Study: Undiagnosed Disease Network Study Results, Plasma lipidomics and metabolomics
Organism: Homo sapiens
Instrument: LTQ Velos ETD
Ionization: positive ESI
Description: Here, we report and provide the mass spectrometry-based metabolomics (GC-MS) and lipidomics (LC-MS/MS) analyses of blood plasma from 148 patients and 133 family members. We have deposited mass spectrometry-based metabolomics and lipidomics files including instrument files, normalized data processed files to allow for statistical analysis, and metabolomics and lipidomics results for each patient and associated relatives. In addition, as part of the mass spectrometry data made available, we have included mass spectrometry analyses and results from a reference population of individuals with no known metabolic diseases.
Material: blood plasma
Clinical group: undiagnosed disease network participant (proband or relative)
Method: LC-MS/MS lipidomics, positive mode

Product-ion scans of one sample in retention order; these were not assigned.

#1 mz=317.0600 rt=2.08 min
271.043, 100
299.114, 92
289.083, 37
300.104, 13
229.140, 10
256.879, 10
256.166, 9
215.095, 8
171.216, 6
164.065, 5
229.991, 4
271.851, 4
165.036, 4
105.059, 3
88.095, 3
181.040, 3
232.901, 2
150.066, 2
87.058, 2
258.231, 2
261.262, 2
237.159, 2

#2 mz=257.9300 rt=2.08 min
257.934, 100
98.975, 97
186.058, 61
156.173, 32

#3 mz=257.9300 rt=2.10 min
240.274, 100
241.226, 36
239.147, 23
156.119, 19
182.116, 10
229.164, 10
174.129, 9
186.096, 6
143.854, 5
211.068, 5
148.175, 5
217.035, 5
170.116, 5
171.096, 5
222.839, 4
178.938, 4
212.964, 4
116.998, 4
212.027, 4
188.178, 4
245.966, 3
214.266, 3
209.821, 3
100.853, 2
184.022, 2
202.129, 2
221.184, 2
204.119, 2

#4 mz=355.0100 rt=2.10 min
355.012, 100
294.991, 21
309.007, 18
247.093, 13
265.017, 3
251.001, 2
293.012, 2
337.002, 2
311.022, 2
143.082, 2
239.001, 1
229.083, 1
160.061, 1

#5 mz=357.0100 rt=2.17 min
357.009, 100
296.988, 17
311.003, 16
247.093, 10
267.013, 3
252.998, 2
143.082, 2
295.009, 2
338.998, 2
313.019, 1
310.009, 1
295.994, 1
248.096, 1
229.083, 1
240.998, 1

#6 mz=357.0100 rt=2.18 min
310.910, 100
338.894, 86
296.871, 63
294.889, 35
313.136, 14
338.101, 13
247.018, 12
295.925, 10
241.036, 6
309.961, 5
294.127, 5
227.142, 5
134.989, 4
309.075, 4
297.900, 3
339.958, 3
329.149, 3
240.134, 3
269.210, 2
298.737, 2
229.121, 2

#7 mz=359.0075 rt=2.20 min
313.015, 100
341.085, 87
296.948, 43
299.001, 41
339.015, 20
247.142, 18
298.264, 18
315.038, 18
340.089, 13
342.286, 13
311.969, 12
296.000, 8
314.125, 5
255.226, 4
229.042, 3
243.027, 3
319.054, 3
123.088, 3
268.919, 2
301.175, 2

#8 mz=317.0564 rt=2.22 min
270.981, 100
299.127, 50
289.081, 34
317.056, 9
210.089, 6
257.141, 5
298.145, 5
212.979, 2

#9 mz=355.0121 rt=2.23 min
308.907, 100
294.961, 76
336.982, 64
292.930, 36
247.203, 15
229.173, 13
238.935, 8
311.136, 7
338.226, 6
297.047, 5
327.054, 5
290.974, 5
281.210, 5
323.123, 3
295.730, 2
264.998, 2
267.118, 2
257.069, 2
228.035, 2
269.110, 2

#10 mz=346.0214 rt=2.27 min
301.988, 100
246.170, 31
146.117, 18
101.996, 15
257.961, 8
206.068, 7
328.072, 5
123.012, 4
284.030, 4
214.057, 3
184.220, 2
329.182, 2

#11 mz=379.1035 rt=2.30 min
321.117, 100
360.940, 29
370.694, 24
333.022, 18
347.140, 9
362.279, 9
307.002, 6
343.214, 5
332.085, 5
319.133, 5
287.229, 2
327.309, 2

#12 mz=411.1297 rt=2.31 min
227.068, 100
127.016, 30
197.057, 16
353.076, 14
179.047, 4
111.043, 3
242.198, 2
355.296, 2

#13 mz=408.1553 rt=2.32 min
321.050, 100
195.042, 65
165.031, 6
127.016, 3
119.974, 3
102.128, 2
393.432, 2
122.099, 2
306.987, 2
105.897, 2

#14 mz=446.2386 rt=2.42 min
102.013, 100
246.090, 33
184.089, 33
429.214, 22
123.016, 20
346.136, 19
144.968, 17
202.065, 17
436.970, 15
306.120, 6
428.192, 6
345.281, 5
302.181, 4
128.017, 4
331.084, 3
328.243, 3
437.802, 3
341.152, 2
411.205, 2
284.280, 2
430.188, 2

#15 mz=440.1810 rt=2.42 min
227.068, 100
127.016, 37
197.058, 16
353.077, 8
184.072, 3
101.060, 3
397.112, 2

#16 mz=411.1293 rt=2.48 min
227.068, 100
127.016, 38
197.058, 22
353.078, 15
114.155, 4
94.098, 4
275.050, 4
107.880, 3
151.191, 3

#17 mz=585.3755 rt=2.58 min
485.251, 100
299.053, 94
284.162, 52
467.345, 43
385.237, 36
402.091, 24
568.162, 16
202.028, 15
184.052, 10
302.197, 7
567.336, 6
246.086, 6
503.011, 5
298.121, 3
411.194, 3
486.355, 3
525.243, 2
497.278, 2
576.887, 2

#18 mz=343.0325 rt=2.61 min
255.065, 100
261.050, 84
213.101, 57
203.001, 37
122.914, 31
197.010, 30
268.131, 25
269.112, 24
326.227, 23
181.010, 22
311.176, 19
325.068, 18
195.067, 18
267.079, 17
254.188, 16
324.088, 15
170.995, 15
286.134, 14
313.239, 14
251.092, 13
138.977, 11
164.998, 11
138.054, 10
282.247, 9
103.021, 9
180.085, 9
238.220, 9
283.155, 9
258.040, 8
211.063, 8
95.093, 8
262.934, 8
246.950, 7
309.115, 7
157.099, 7
243.150, 6

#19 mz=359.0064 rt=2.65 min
271.095, 100
277.147, 65
341.264, 31
285.270, 28
197.095, 23
312.863, 18
311.218, 15
301.276, 13
227.169, 13
122.997, 13
342.258, 12
299.315, 10
225.118, 10
211.094, 9
323.233, 9
213.126, 8
233.167, 7
327.087, 7
255.143, 7
181.992, 7
249.136, 6
229.118, 6
199.215, 6
253.150, 5
329.121, 5
136.936, 5
300.291, 4
284.343, 4
154.003, 4
131.065, 4
303.168, 4
314.357, 4
269.281, 4
139.082, 4
161.127, 3
267.271, 3

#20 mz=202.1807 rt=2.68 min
102.036, 100
146.022, 19
62.099, 12

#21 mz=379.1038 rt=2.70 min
320.983, 100
361.165, 14
297.061, 12
319.226, 9
370.844, 6
347.206, 4
333.090, 4
343.200, 3
335.010, 3
291.180, 3
339.069, 3
242.893, 3
213.062, 2
277.139, 2
286.976, 2
239.099, 2
211.136, 2

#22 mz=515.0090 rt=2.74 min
186.996, 100
268.999, 53
104.992, 33

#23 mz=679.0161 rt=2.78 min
268.999, 100
186.996, 49
104.992, 10
350.919, 5
268.920, 3
128.954, 2

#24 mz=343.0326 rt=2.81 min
255.164, 100
261.081, 56
269.148, 45
213.184, 40
197.107, 37
211.061, 37
311.086, 35
325.185, 28
137.033, 22
123.117, 18
324.233, 17
267.185, 17
257.093, 17
139.007, 16
237.242, 14
281.215, 12
179.963, 11
271.202, 11
243.040, 11
226.929, 10
297.355, 9
109.022, 9
169.075, 8
138.090, 8
212.225, 7
307.277, 7
120.985, 7
210.177, 7
180.967, 6
209.129, 6
167.025, 6
329.081, 5
80.029, 5
242.256, 5
300.257, 5
238.102, 5

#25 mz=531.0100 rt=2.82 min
202.970, 100
226.988, 76
284.972, 72
268.999, 61
186.996, 58
241.004, 31
120.966, 28
104.992, 19
144.985, 10
203.174, 8
285.177, 8
128.954, 4
159.000, 3
367.181, 3
308.990, 3
284.887, 2

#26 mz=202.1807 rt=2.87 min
102.053, 100
146.012, 31
62.047, 18
184.066, 3

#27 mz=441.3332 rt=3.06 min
102.039, 100
258.125, 55
184.096, 50
341.190, 49
140.049, 30
302.173, 28
380.246, 24
301.188, 6
123.040, 6
128.009, 6
423.193, 3

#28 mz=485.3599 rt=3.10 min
302.164, 100
184.121, 95
385.249, 59
467.151, 55
146.072, 54
468.107, 37
102.076, 30
341.255, 22
424.241, 22
380.278, 19
228.225, 18
425.283, 16
140.070, 16
346.245, 15
384.315, 14
411.128, 14
427.247, 11
386.343, 10
387.077, 9
400.101, 9
185.134, 8
303.268, 7
258.183, 6
441.117, 6
409.432, 6
395.236, 6
448.733, 6
239.140, 6
422.938, 6
429.261, 5
449.502, 5
327.211, 5
365.166, 5
128.059, 4
279.219, 4
439.339, 4

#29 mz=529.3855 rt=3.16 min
346.250, 100
429.282, 91
184.115, 34
468.315, 27
389.265, 20
511.245, 7
412.280, 4
246.089, 4
328.298, 3
127.985, 3
206.216, 3
372.269, 3
493.350, 2
455.361, 2

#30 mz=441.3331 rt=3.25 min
102.023, 100
184.078, 50
258.096, 50
423.267, 49
341.295, 43
302.190, 32
140.090, 32
380.310, 25
301.297, 22
357.133, 16
381.192, 11
367.293, 11
383.325, 9
424.345, 9
409.222, 9
311.229, 7
122.992, 7
353.197, 7
396.363, 6
255.090, 6
343.254, 5
382.130, 5
359.042, 4
239.097, 4
269.140, 4
124.156, 4
377.372, 4
362.281, 3
392.259, 3
405.002, 3
237.226, 3
295.069, 3
369.010, 3
133.081, 3
181.002, 3
272.877, 2

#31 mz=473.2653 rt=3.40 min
455.159, 100
417.233, 45
415.361, 44
283.140, 20
371.331, 19
414.123, 18
383.232, 17
443.510, 16
456.113, 16
341.154, 15
388.083, 15
385.080, 14
473.261, 14
441.159, 13
428.992, 13
344.144, 11
389.020, 11
267.118, 11
372.119, 11
391.385, 11
373.206, 10
319.209, 10
259.169, 10
379.170, 10
375.833, 10
390.237, 9
397.289, 9
285.080, 9
437.051, 9
412.928, 9
419.441, 9
381.073, 8
255.223, 8
175.154, 8
251.094, 7
184.226, 7

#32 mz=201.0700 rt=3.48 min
159.991, 100
99.015, 73
141.062, 60
169.102, 49
142.112, 32
182.097, 32
156.952, 26
101.024, 22
137.867, 15
157.846, 14
159.057, 12

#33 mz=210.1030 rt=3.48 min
210.103, 100
168.077, 3

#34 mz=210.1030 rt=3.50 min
192.157, 100
138.099, 65
193.002, 56
168.152, 43
153.047, 37
164.027, 32
100.105, 18
168.962, 16
150.024, 12
128.092, 11
140.149, 9
136.039, 7
182.024, 6
112.118, 5

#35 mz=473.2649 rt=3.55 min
455.124, 100
413.177, 33
456.256, 33
415.205, 29
385.246, 23
371.201, 20
437.131, 15
375.049, 14
432.868, 14
396.014, 14
356.244, 13
417.229, 13
431.114, 13
132.895, 11
285.234, 11
359.150, 10
402.051, 10
425.169, 10
131.997, 9
265.214, 9
152.120, 9
372.204, 8
427.231, 8
337.122, 8
330.174, 7
387.944, 7
391.256, 7
329.281, 7
429.118, 7
420.517, 6
229.046, 6
279.226, 6
464.812, 6
401.129, 6
351.311, 6
430.025, 6

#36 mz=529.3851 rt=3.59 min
228.229, 100
385.329, 52
146.096, 46
184.184, 44
403.226, 43
346.229, 34
512.296, 28
302.209, 27
469.311, 21
429.323, 17
229.246, 17
511.282, 16
402.360, 14
471.335, 13
371.233, 13
424.390, 13
386.248, 9
520.715, 8
345.339, 8
491.957, 7
401.218, 7
399.352, 6
453.271, 6
468.543, 6
123.164, 6
357.372, 6
431.255, 5
444.298, 5
372.273, 5
227.069, 5
485.216, 5
457.450, 4
367.250, 4
493.199, 4
415.152, 4
454.840, 4

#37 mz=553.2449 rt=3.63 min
495.074, 100
535.163, 14
493.083, 11
534.256, 3
455.119, 3
494.030, 3
536.165, 2

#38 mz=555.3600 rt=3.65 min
423.274, 100
298.158, 61
341.205, 19
216.074, 19
537.343, 4
456.989, 4
497.266, 4
166.027, 4
546.990, 3
538.187, 2
367.340, 2

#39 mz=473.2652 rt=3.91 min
454.978, 100
413.112, 25
415.154, 25
455.946, 20
464.802, 17
371.061, 14
437.307, 14
417.330, 13
419.333, 12
463.971, 12
375.083, 10
388.000, 8
341.195, 7
429.089, 7
451.810, 7
198.908, 7
359.231, 7
325.236, 6
439.224, 6
356.865, 5
391.276, 5
345.404, 5
389.023, 5
299.095, 5
178.922, 5
125.046, 5
223.096, 4
363.375, 4
317.080, 4
415.859, 4
136.843, 4
400.193, 4
134.026, 4
269.187, 4
410.667, 4
318.250, 3

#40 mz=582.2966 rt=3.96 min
495.191, 100
439.128, 79
195.042, 32
369.183, 17
313.121, 5
283.110, 3
383.065, 3
165.032, 2
